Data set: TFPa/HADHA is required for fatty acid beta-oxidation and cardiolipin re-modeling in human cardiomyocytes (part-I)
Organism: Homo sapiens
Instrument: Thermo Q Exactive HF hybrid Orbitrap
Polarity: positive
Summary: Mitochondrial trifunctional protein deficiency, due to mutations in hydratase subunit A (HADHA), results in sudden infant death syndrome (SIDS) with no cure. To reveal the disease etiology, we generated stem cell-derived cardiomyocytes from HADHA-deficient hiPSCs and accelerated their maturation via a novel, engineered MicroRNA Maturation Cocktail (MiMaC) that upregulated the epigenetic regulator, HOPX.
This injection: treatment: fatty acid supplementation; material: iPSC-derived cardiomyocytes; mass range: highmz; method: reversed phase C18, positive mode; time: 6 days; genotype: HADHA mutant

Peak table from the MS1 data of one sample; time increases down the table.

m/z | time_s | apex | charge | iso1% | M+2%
1977.872 | 297 | 1.8e5 | 1 | 73 | -
1627.095 | 298 | 3.1e5 | - | - | -
1958.888 | 298 | 2.9e5 | - | - | -
1580.606 | 298 | 2.8e5 | - | - | -
1558.591 | 298 | 2.6e5 | - | - | -
1640.078 | 298 | 2.5e5 | - | - | -
1542.592 | 298 | 2.5e5 | - | - | -
1945.890 | 298 | 2.3e5 | 1 | 118 | -
1933.885 | 298 | 2.2e5 | - | - | -
1529.602 | 298 | 2.0e5 | - | - | -
1555.611 | 298 | 3.8e5 | 1 | 70 | -
1602.085 | 298 | 2.4e5 | 1 | 96 | -
1959.389 | 298 | 2.0e5 | - | - | -
1946.380 | 298 | 1.7e5 | - | - | -
1585.592 | 298 | 1.6e5 | - | - | -
1601.607 | 298 | 1.5e5 | - | - | -
1632.136 | 298 | 1.1e5 | - | - | -
1478.119 | 299 | 3.5e5 | 1 | 92 | -
1489.048 | 299 | 2.5e5 | - | - | -
1644.108 | 299 | 2.4e5 | - | - | -
1953.868 | 299 | 1.8e5 | - | - | -
1935.378 | 299 | 1.8e5 | 1 | 109 | -
1970.387 | 299 | 1.6e5 | 2 | 134 | -
1594.608 | 299 | 1.5e5 | 1 | 107 | -
1985.881 | 299 | 1.2e5 | 2 | 150 | -
1531.594 | 299 | 1.1e5 | - | - | -
1666.096 | 299 | 8.3e4 | - | - | -
1566.641 | 299 | 3.6e5 | 1 | 85 | -
1502.015 | 299 | 3.2e5 | 1 | 96 | -
1947.894 | 299 | 2.8e5 | 1 | 95 | 87
1614.131 | 299 | 2.7e5 | - | - | -
1964.870 | 299 | 2.3e5 | - | - | -
1646.114 | 299 | 2.0e5 | - | - | -
1985.383 | 299 | 1.8e5 | 1 | 96 | -
1963.375 | 299 | 1.7e5 | - | - | -
1648.124 | 299 | 1.7e5 | - | - | -
1583.601 | 299 | 1.6e5 | - | - | -
1989.393 | 299 | 1.6e5 | - | - | -
1616.617 | 299 | 1.5e5 | - | - | -
1607.601 | 299 | 1.5e5 | 2 | 130 | -
1930.865 | 299 | 1.5e5 | - | - | -
1641.083 | 299 | 1.4e5 | 1 | 60 | -
1997.360 | 299 | 1.3e5 | 1 | 76 | 40
1605.617 | 299 | 1.1e5 | - | - | -
1928.354 | 299 | 1.1e5 | - | - | -
1990.364 | 299 | 1.1e5 | - | - | -
1610.084 | 299 | 9.8e4 | - | - | -
1978.389 | 299 | 8.5e4 | 2 | 155 | -
1640.164 | 299 | 5.7e4 | - | - | -
1579.152 | 300 | 2.3e5 | - | - | -
1546.581 | 300 | 2.2e5 | 1 | 78 | -
1969.408 | 300 | 2.0e5 | - | - | -
1464.097 | 300 | 1.8e5 | - | - | -
1558.615 | 300 | 1.8e5 | - | - | -
1585.109 | 300 | 1.8e5 | - | - | -
1460.063 | 300 | 1.6e5 | - | - | -
1983.420 | 300 | 1.6e5 | - | - | -
1965.380 | 300 | 1.5e5 | - | - | -
1611.594 | 300 | 1.5e5 | - | - | -
1983.899 | 300 | 1.4e5 | - | - | -
1613.100 | 300 | 1.2e5 | - | - | -
1214.832 | 300 | 9.8e4 | - | - | -
1634.123 | 300 | 5.4e4 | - | - | -
1959.893 | 300 | 2.5e5 | 2 | 124 | -
1938.865 | 300 | 2.3e5 | - | - | -
1972.390 | 300 | 2.2e5 | - | - | -
1972.893 | 300 | 2.1e5 | - | - | -
1502.111 | 300 | 2.1e5 | - | - | -
1228.334 | 300 | 1.8e5 | - | - | -
1619.615 | 300 | 1.7e5 | 1 | 88 | -
1628.612 | 300 | 1.4e5 | - | - | -
1998.884 | 300 | 1.4e5 | - | - | -
1494.051 | 300 | 1.3e5 | - | - | -
1917.363 | 300 | 1.3e5 | - | - | -
1917.843 | 300 | 1.3e5 | 1 | 69 | -
1598.588 | 300 | 1.2e5 | - | - | -
1210.350 | 300 | 1.1e5 | 2 | 117 | -
1667.098 | 300 | 1.1e5 | - | - | -
1203.328 | 300 | 1.0e5 | 1 | 95 | -
1452.101 | 300 | 9.5e4 | 1 | 80 | -
1581.614 | 301 | 2.5e5 | 2 | 175 | -
1559.593 | 301 | 2.3e5 | - | - | -
1652.086 | 301 | 1.7e5 | 1 | 96 | 70
1621.088 | 301 | 1.5e5 | - | - | -
1992.855 | 301 | 1.3e5 | - | - | -
1976.866 | 301 | 1.2e5 | - | - | -
1986.866 | 301 | 1.1e5 | - | - | -
1232.810 | 301 | 9.8e4 | - | - | -
1631.586 | 301 | 8.1e4 | 1 | 127 | -
1673.160 | 301 | 3.8e5 | 1 | 111 | 56
1695.144 | 301 | 3.1e5 | 1 | 92 | 61
1717.121 | 301 | 1.4e5 | 1 | 77 | 51
1610.059 | 301 | 7.6e4 | - | - | -
1613.559 | 301 | 5.4e4 | - | - | -
1595.079 | 302 | 3.6e5 | - | - | -
1528.029 | 302 | 3.0e5 | - | - | -
1557.584 | 302 | 1.3e5 | - | - | -
1993.357 | 302 | 9.8e4 | - | - | -
1636.589 | 302 | 8.2e4 | - | - | -
1629.590 | 302 | 5.8e4 | - | - | -
1691.103 | 302 | 5.0e4 | - | - | -
1727.124 | 302 | 4.6e4 | 1 | 136 | -
1616.168 | 302 | 2.1e5 | - | - | -
1486.087 | 302 | 2.1e5 | 1 | 65 | -
1670.120 | 302 | 1.2e5 | - | - | -
1625.078 | 302 | 1.0e5 | - | - | -
1649.064 | 302 | 8.9e4 | - | - | -
1281.801 | 302 | 8.9e4 | 1 | 91 | -
1778.150 | 302 | 8.8e4 | 1 | 114 | -
1588.562 | 302 | 8.6e4 | - | - | -
1991.355 | 302 | 8.6e4 | - | - | -
1647.567 | 302 | 6.7e4 | - | - | -
1449.073 | 302 | 6.6e4 | - | - | -
1456.037 | 303 | 2.7e5 | 1 | 95 | 43
1699.068 | 303 | 2.1e5 | 1 | 108 | -
1942.353 | 303 | 1.8e5 | 1 | 104 | -
1933.854 | 303 | 1.8e5 | 1 | 109 | -
1571.579 | 303 | 1.7e5 | - | - | -
1648.143 | 303 | 1.6e5 | - | - | -
1303.787 | 303 | 1.5e5 | 1 | 69 | -
1923.841 | 303 | 1.5e5 | - | - | -
1954.354 | 303 | 1.3e5 | - | - | -
1297.836 | 303 | 1.2e5 | - | - | -
1586.579 | 303 | 1.2e5 | - | - | -
1929.344 | 303 | 1.1e5 | - | - | -
1915.852 | 303 | 1.0e5 | - | - | -
1998.841 | 303 | 9.8e4 | - | - | -
1982.849 | 303 | 9.5e4 | - | - | -
1579.568 | 303 | 8.5e4 | - | - | -
1920.832 | 303 | 7.5e4 | - | - | -
1994.837 | 303 | 7.5e4 | - | - | -
1621.579 | 303 | 6.0e4 | 1 | 144 | -
1479.029 | 303 | 5.2e4 | - | - | -
1476.120 | 303 | 2.3e5 | - | - | -
1560.592 | 303 | 2.2e5 | 1 | 62 | 47
1554.571 | 303 | 1.9e5 | - | - | -
1550.566 | 303 | 1.8e5 | 1 | 78 | -
1959.344 | 303 | 1.7e5 | 1 | 84 | 89
1598.006 | 303 | 1.3e5 | 1 | 111 | -
1967.351 | 303 | 1.2e5 | 1 | 134 | -
1979.848 | 303 | 1.0e5 | 1 | 80 | -
1636.081 | 303 | 1.0e5 | - | - | -
1627.579 | 303 | 9.8e4 | 2 | 158 | -
1450.122 | 303 | 9.8e4 | 1 | 126 | -
1984.339 | 303 | 8.6e4 | - | - | -
1994.342 | 303 | 8.2e4 | - | - | -
1984.842 | 303 | 8.0e4 | - | - | -
1919.335 | 303 | 6.5e4 | 2 | 173 | -
1330.802 | 303 | 6.1e4 | - | - | -
1908.844 | 303 | 6.1e4 | - | - | -
1549.584 | 303 | 5.8e4 | - | - | -
1563.588 | 304 | 3.3e5 | 2 | 125 | -
1938.345 | 304 | 2.2e5 | 1 | 76 | 51
1945.845 | 304 | 2.0e5 | 2 | 131 | -
1926.346 | 304 | 1.6e5 | 2 | 121 | -
1459.103 | 304 | 1.4e5 | - | - | -
1959.843 | 304 | 1.2e5 | 1 | 131 | 86
1978.353 | 304 | 1.2e5 | - | - | -
1924.348 | 304 | 1.0e5 | - | - | -
1972.842 | 304 | 1.0e5 | - | - | -
1974.334 | 304 | 9.1e4 | - | - | -
1989.846 | 304 | 7.5e4 | - | - | -
1438.022 | 304 | 6.1e4 | 1 | 111 | -
1525.564 | 304 | 5.7e4 | - | - | -
1504.033 | 304 | 3.7e5 | 1 | 91 | -
1936.851 | 304 | 2.1e5 | 1 | 131 | -
1565.573 | 304 | 1.6e5 | 1 | 94 | 80
1623.112 | 304 | 1.5e5 | - | - | -
1917.335 | 304 | 1.2e5 | - | - | -
1924.858 | 304 | 9.8e4 | - | - | -
1974.828 | 304 | 8.6e4 | - | - | -
1911.352 | 304 | 8.1e4 | - | - | -
1572.603 | 305 | 3.3e5 | 1 | 69 | 62
1955.366 | 305 | 2.7e5 | 1 | 137 | 94
1955.871 | 305 | 2.6e5 | 2 | 138 | -
1477.142 | 305 | 2.3e5 | - | - | -
1943.868 | 305 | 2.0e5 | 2 | 131 | -
1966.856 | 305 | 1.8e5 | 1 | 106 | 96
1952.858 | 305 | 1.7e5 | - | - | -
1555.572 | 305 | 1.6e5 | 1 | 70 | -
1964.375 | 305 | 1.6e5 | 1 | 101 | -
1952.382 | 305 | 1.6e5 | - | - | -
1963.851 | 305 | 1.5e5 | - | - | -
1950.352 | 305 | 1.5e5 | 2 | 139 | -
1949.841 | 305 | 1.5e5 | 1 | 139 | 92
1552.596 | 305 | 1.4e5 | 1 | 110 | -
1930.351 | 305 | 1.2e5 | 1 | 112 | -
1920.867 | 305 | 1.2e5 | 1 | 145 | -
1921.353 | 305 | 1.1e5 | 2 | 147 | -
1928.846 | 305 | 1.1e5 | 1 | 135 | -
1912.833 | 305 | 9.8e4 | 1 | 81 | 85
1592.572 | 305 | 8.8e4 | - | - | -
1914.335 | 305 | 8.4e4 | 1 | 95 | -
1464.037 | 305 | 3.8e5 | 1 | 94 | 52
1565.107 | 305 | 3.2e5 | - | - | -
1569.346 | 305 | 2.7e5 | - | - | -
1496.052 | 305 | 2.6e5 | 1 | 96 | -
1494.081 | 305 | 2.5e5 | 1 | 86 | -
1637.099 | 305 | 2.2e5 | 1 | 86 | 91
1561.607 | 305 | 2.0e5 | - | - | -
1965.884 | 305 | 1.8e5 | - | - | -
1586.092 | 305 | 1.8e5 | - | - | -
1584.595 | 305 | 1.8e5 | - | - | -
1681.128 | 305 | 1.7e5 | 1 | 100 | 43
1941.854 | 305 | 1.7e5 | - | - | -
1569.395 | 305 | 1.6e5 | - | - | -
1970.861 | 305 | 1.6e5 | - | - | -
1432.036 | 305 | 1.5e5 | 1 | 66 | -
1910.841 | 305 | 1.4e5 | - | - | -
1979.359 | 305 | 1.4e5 | 1 | 70 | -
1462.083 | 305 | 1.1e5 | 1 | 87 | -
1973.353 | 305 | 1.0e5 | - | - | -
1976.331 | 305 | 1.0e5 | - | - | -
1986.351 | 305 | 9.9e4 | - | - | -
1981.838 | 305 | 9.8e4 | - | - | -
1538.576 | 305 | 9.2e4 | 2 | 225 | -
1973.854 | 305 | 9.1e4 | - | - | -
1659.094 | 305 | 8.3e4 | - | - | -
1545.561 | 305 | 7.8e4 | - | - | -
1307.816 | 305 | 6.1e4 | 1 | 58 | -
1587.600 | 306 | 1.2e5 | 1 | 97 | -
1577.595 | 306 | 1.1e5 | - | - | -
1597.593 | 306 | 1.3e5 | - | - | -
1983.342 | 306 | 1.0e5 | - | - | -
1985.849 | 306 | 9.6e4 | 1 | 113 | -
1972.384 | 306 | 9.3e4 | - | - | -
1991.378 | 306 | 9.1e4 | 2 | 130 | -
1567.588 | 306 | 8.5e4 | - | - | -
1594.601 | 306 | 5.6e4 | - | - | -
1480.057 | 306 | 4.9e4 | - | - | -
1603.077 | 307 | 2.9e5 | - | - | -
1645.100 | 307 | 1.2e5 | - | - | -
1545.058 | 307 | 9.3e4 | - | - | -
1202.858 | 307 | 8.2e4 | - | - | -
1600.589 | 307 | 7.4e4 | - | - | -
1596.597 | 307 | 6.7e4 | - | - | -
1626.585 | 307 | 6.3e4 | - | - | -
1608.592 | 307 | 6.3e4 | 1 | 122 | -
1582.604 | 307 | 5.8e4 | - | - | -
1725.098 | 307 | 5.5e4 | 1 | 103 | -
1620.094 | 307 | 3.3e5 | 1 | 118 | -
1538.144 | 307 | 3.3e5 | 1 | 80 | -
1703.134 | 307 | 2.6e5 | 1 | 91 | 54
1231.761 | 307 | 2.2e5 | 1 | 59 | 28
1587.072 | 307 | 2.0e5 | - | - | -
1642.096 | 307 | 1.5e5 | 1 | 138 | 92
1609.123 | 307 | 1.3e5 | - | - | -
1615.583 | 307 | 8.4e4 | 1 | 106 | -
1635.596 | 307 | 8.4e4 | - | - | -
1687.127 | 307 | 6.2e4 | - | - | -
1613.584 | 307 | 5.6e4 | - | - | -
1858.258 | 307 | 5.1e4 | - | - | -
1618.582 | 307 | 5.0e4 | - | - | -
1530.049 | 308 | 2.9e5 | 1 | 96 | -
1676.101 | 308 | 1.1e5 | - | - | -
1635.099 | 308 | 9.8e4 | - | - | -
1620.594 | 308 | 7.3e4 | 1 | 79 | -
1217.786 | 308 | 7.1e4 | - | - | -
1640.595 | 308 | 6.1e4 | - | - | -
1628.590 | 308 | 4.8e4 | 1 | 155 | -
1671.124 | 308 | 4.6e4 | - | - | -
1661.588 | 308 | 4.2e4 | - | - | -
1490.056 | 308 | 3.3e5 | 1 | 90 | -
1502.150 | 308 | 2.3e5 | - | - | -
1729.150 | 308 | 1.4e5 | 1 | 99 | -
1458.051 | 308 | 1.3e5 | 1 | 108 | 48
1672.071 | 308 | 1.0e5 | - | - | -
1649.136 | 308 | 9.6e4 | - | - | -
1513.042 | 308 | 7.8e4 | - | - | -
1952.317 | 308 | 6.4e4 | - | - | -
1651.599 | 308 | 5.7e4 | - | - | -
1998.860 | 308 | 5.6e4 | - | - | -
1630.579 | 308 | 5.3e4 | - | - | -
1646.594 | 308 | 5.1e4 | - | - | -
1219.805 | 308 | 4.8e4 | - | - | -
1650.087 | 308 | 2.3e5 | 1 | 89 | -
1610.078 | 308 | 2.1e5 | 1 | 99 | -
1666.099 | 308 | 8.6e4 | - | - | -
1866.264 | 308 | 8.5e4 | 1 | 110 | 69
1984.368 | 308 | 8.2e4 | - | - | -
1212.790 | 308 | 7.0e4 | - | - | -
1633.596 | 308 | 7.0e4 | 2 | 110 | -
1993.882 | 308 | 6.9e4 | - | - | -
1619.070 | 308 | 6.0e4 | - | - | -
1648.587 | 308 | 5.6e4 | - | - | -
1239.820 | 308 | 5.0e4 | - | - | -
1753.138 | 308 | 4.9e4 | - | - | -
1643.588 | 308 | 4.6e4 | 2 | 299 | -
1659.584 | 308 | 4.5e4 | - | - | -
1241.832 | 308 | 4.2e4 | - | - | -
1211.864 | 308 | 3.7e4 | - | - | -
1441.044 | 308 | 3.7e4 | - | - | -
1257.785 | 309 | 1.4e5 | 1 | 83 | 37
1601.047 | 309 | 1.3e5 | - | - | -
1599.587 | 309 | 1.0e5 | 1 | 85 | 70
1576.578 | 309 | 8.9e4 | - | - | -
1603.582 | 309 | 8.4e4 | 1 | 82 | 73
1589.591 | 309 | 8.4e4 | - | - | -
1986.876 | 309 | 8.1e4 | 1 | 100 | -
1668.116 | 309 | 7.9e4 | - | - | -
1585.615 | 309 | 7.4e4 | 1 | 106 | -
1637.592 | 309 | 6.8e4 | 1 | 80 | -
1976.371 | 309 | 6.6e4 | - | - | -
1657.586 | 309 | 6.5e4 | - | - | -
1999.375 | 309 | 5.9e4 | - | - | -
1504.055 | 309 | 4.8e4 | - | - | -
1248.827 | 309 | 4.6e4 | - | - | -
1243.329 | 309 | 4.1e4 | - | - | -
1506.052 | 310 | 2.6e5 | 1 | 89 | -
1616.147 | 310 | 2.4e5 | 1 | 94 | -
1541.068 | 310 | 2.0e5 | - | - | -
1646.128 | 310 | 1.8e5 | 1 | 94 | -
1610.178 | 310 | 1.4e5 | 1 | 95 | -
1546.127 | 310 | 1.2e5 | - | - | -
1612.601 | 310 | 1.0e5 | 1 | 77 | 71
1467.064 | 310 | 9.4e4 | - | - | -
1967.891 | 310 | 8.9e4 | - | - | -
1624.604 | 310 | 8.8e4 | 1 | 67 | -
1578.575 | 310 | 8.2e4 | - | - | -
1673.059 | 310 | 8.1e4 | - | - | -
1979.886 | 310 | 8.0e4 | - | - | -
1939.869 | 310 | 7.4e4 | - | - | -
1973.873 | 310 | 7.1e4 | 1 | 115 | -
1995.863 | 310 | 6.8e4 | - | - | -
1955.362 | 310 | 6.1e4 | - | - | -
1634.590 | 310 | 6.1e4 | - | - | -
1215.867 | 310 | 5.8e4 | 2 | 79 | -
1959.374 | 310 | 5.7e4 | 1 | 128 | -
1617.580 | 310 | 5.7e4 | - | - | -
1570.602 | 310 | 5.2e4 | 1 | 86 | -
1991.346 | 310 | 5.1e4 | - | - | -
1232.328 | 310 | 4.5e4 | - | - | -
1560.588 | 310 | 4.3e4 | 1 | 124 | -
1692.083 | 310 | 4.2e4 | - | - | -
1548.589 | 310 | 3.9e4 | - | - | -
1672.585 | 310 | 3.6e4 | - | - | -
1583.153 | 310 | 3.4e5 | - | - | -
1571.061 | 310 | 1.4e5 | - | - | -
1279.783 | 310 | 1.2e5 | 1 | 92 | -
1580.590 | 310 | 9.7e4 | - | - | -
1642.071 | 310 | 8.3e4 | - | - | -
1948.881 | 310 | 7.7e4 | - | - | -
1948.381 | 310 | 7.7e4 | - | - | -
1996.370 | 310 | 7.4e4 | - | - | -
1606.587 | 310 | 7.2e4 | - | - | -
1631.592 | 310 | 6.9e4 | 1 | 84 | -
1203.864 | 310 | 6.2e4 | - | - | -
1644.594 | 310 | 5.7e4 | 1 | 80 | -
1935.869 | 310 | 5.1e4 | - | - | -
1543.586 | 310 | 4.9e4 | 1 | 106 | -
1660.127 | 310 | 4.0e4 | - | - | -
1678.586 | 310 | 4.0e4 | - | - | -
1601.175 | 310 | 2.7e5 | - | - | -
1565.082 | 310 | 2.0e5 | - | - | -
1628.611 | 310 | 8.5e4 | - | - | -
1937.881 | 310 | 5.9e4 | - | - | -
1592.614 | 310 | 4.6e4 | - | - | -
1227.811 | 310 | 4.4e4 | - | - | -
1942.369 | 310 | 4.2e4 | - | - | -
1660.585 | 310 | 3.8e4 | - | - | -
1617.616 | 311 | 6.5e4 | - | - | -
1675.070 | 311 | 1.2e5 | 1 | 95 | -
1652.593 | 311 | 3.5e4 | 1 | 117 | -
1685.089 | 311 | 8.9e4 | 1 | 110 | -
1699.056 | 311 | 8.0e4 | - | - | -
1769.072 | 311 | 4.9e4 | 1 | 98 | -
1711.108 | 311 | 4.7e4 | 1 | 118 | 90
1665.610 | 311 | 3.6e4 | - | - | -
1700.606 | 311 | 3.5e4 | 2 | 256 | -
1676.597 | 311 | 3.1e4 | - | - | -
1485.139 | 312 | 2.3e5 | - | - | -
1747.090 | 312 | 9.5e4 | 1 | 113 | 95
1283.795 | 312 | 7.9e4 | 1 | 91 | -
1688.109 | 312 | 7.2e4 | 1 | 99 | 90
1669.609 | 312 | 3.8e4 | - | - | -
1691.607 | 312 | 3.3e4 | - | - | -
1677.097 | 312 | 2.8e5 | 1 | 110 | -
1725.110 | 312 | 2.3e5 | 1 | 114 | -
1688.613 | 312 | 4.2e4 | 2 | 169 | -
1628.203 | 312 | 3.8e5 | 1 | 111 | -
1486.157 | 312 | 3.4e5 | 1 | 81 | 45
1822.110 | 312 | 3.3e5 | 1 | 113 | 71
1663.115 | 312 | 3.2e5 | 1 | 121 | 84
1826.147 | 312 | 1.7e5 | 1 | 98 | 51
1844.101 | 312 | 1.6e5 | 1 | 94 | 52
1717.119 | 312 | 7.6e4 | 1 | 101 | 85
1743.134 | 312 | 7.6e4 | 1 | 116 | -
1461.148 | 312 | 7.1e4 | - | - | -
1817.108 | 312 | 6.9e4 | - | - | -
1773.100 | 312 | 5.4e4 | 1 | 105 | 79
1848.126 | 312 | 4.9e4 | 1 | 49 | -
1244.815 | 312 | 4.6e4 | - | - | -
1711.604 | 312 | 3.8e4 | 2 | 143 | -
1703.616 | 312 | 3.5e4 | - | - | -
1661.619 | 312 | 3.5e4 | - | - | -
1261.814 | 313 | 3.5e5 | 1 | 75 | 34
1721.155 | 313 | 1.8e5 | 1 | 91 | 61
1695.140 | 313 | 1.8e5 | 1 | 101 | 65
1670.217 | 313 | 1.3e5 | 1 | 104 | -
1662.121 | 313 | 1.2e5 | - | - | -
